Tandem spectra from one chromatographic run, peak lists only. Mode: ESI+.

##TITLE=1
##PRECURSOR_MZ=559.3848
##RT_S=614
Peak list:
90.9720 / 10, 203.1293 / 13, 227.1979 / 8, 243.8538 / 9, 254.9843 / 12,
288.9449 / 10, 290.0647 / 8, 321.1057 / 9, 337.1462 / 8, 559.3822 / 100
//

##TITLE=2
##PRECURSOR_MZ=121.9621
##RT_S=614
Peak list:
121.0981 / 8, 121.9648 / 100, 122.0596 / 14, 122.0912 / 24
//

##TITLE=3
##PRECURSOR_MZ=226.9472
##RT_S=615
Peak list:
90.9755 / 100, 97.1020 / 4, 148.0887 / 4, 158.9616 / 48, 161.0149 / 3,
184.2012 / 3, 187.0981 / 3
//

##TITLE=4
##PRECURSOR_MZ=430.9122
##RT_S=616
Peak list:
90.9773 / 33, 135.0052 / 9, 148.0150 / 9, 184.8846 / 10, 226.9485 / 100,
237.9159 / 10, 388.2375 / 9, 417.2766 / 8, 429.2748 / 35, 429.3042 / 21
//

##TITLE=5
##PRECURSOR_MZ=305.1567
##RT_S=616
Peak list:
90.9792 / 6, 149.1245 / 4, 155.9588 / 6, 170.0303 / 13, 172.9893 / 6,
179.0767 / 5, 190.0230 / 16, 289.1481 / 5, 303.1540 / 7, 305.1571 / 100
//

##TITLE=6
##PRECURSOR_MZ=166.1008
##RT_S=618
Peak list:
83.0485 / 3, 83.0602 / 7, 84.0432 / 5, 85.0420 / 5, 120.0499 / 4,
124.0852 / 100, 125.0880 / 14, 148.0846 / 6, 149.0703 / 12, 166.0981 / 95
//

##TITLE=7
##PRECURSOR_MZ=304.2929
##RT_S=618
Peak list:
87.9775 / 20, 91.0522 / 71, 104.0064 / 22, 136.1133 / 25, 151.0093 / 22,
168.0364 / 35, 170.0306 / 40, 191.0111 / 24, 212.2365 / 100, 258.0032 / 35
//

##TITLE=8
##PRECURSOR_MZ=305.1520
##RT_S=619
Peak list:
104.0112 / 4, 113.0591 / 5, 155.9646 / 5, 168.0355 / 12, 170.0290 / 4,
179.0742 / 5, 190.0227 / 8, 212.2384 / 17, 303.1565 / 5, 305.1557 / 100
//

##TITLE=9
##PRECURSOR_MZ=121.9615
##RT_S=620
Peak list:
121.0747 / 8, 121.9642 / 100, 122.0693 / 7, 122.0922 / 26
//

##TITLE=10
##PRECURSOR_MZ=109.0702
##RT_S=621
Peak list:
93.0437 / 5, 109.0742 / 100
//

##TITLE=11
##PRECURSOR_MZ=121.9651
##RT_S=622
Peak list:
121.0740 / 15, 121.9644 / 100, 122.0684 / 14, 122.0960 / 22
//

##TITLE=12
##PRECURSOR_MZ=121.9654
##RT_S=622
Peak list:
82.0655 / 6, 121.9641 / 100
//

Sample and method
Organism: Homo sapiens
Mass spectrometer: maXis impact HD
Preparation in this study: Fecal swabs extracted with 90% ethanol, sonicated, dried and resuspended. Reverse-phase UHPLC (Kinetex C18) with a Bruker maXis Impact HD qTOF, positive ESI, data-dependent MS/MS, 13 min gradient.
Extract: 90% ethanol-water
Method: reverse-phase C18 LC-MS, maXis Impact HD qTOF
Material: stool (fecal swab)
Study: American Gut Phase 1 - Metabolomics
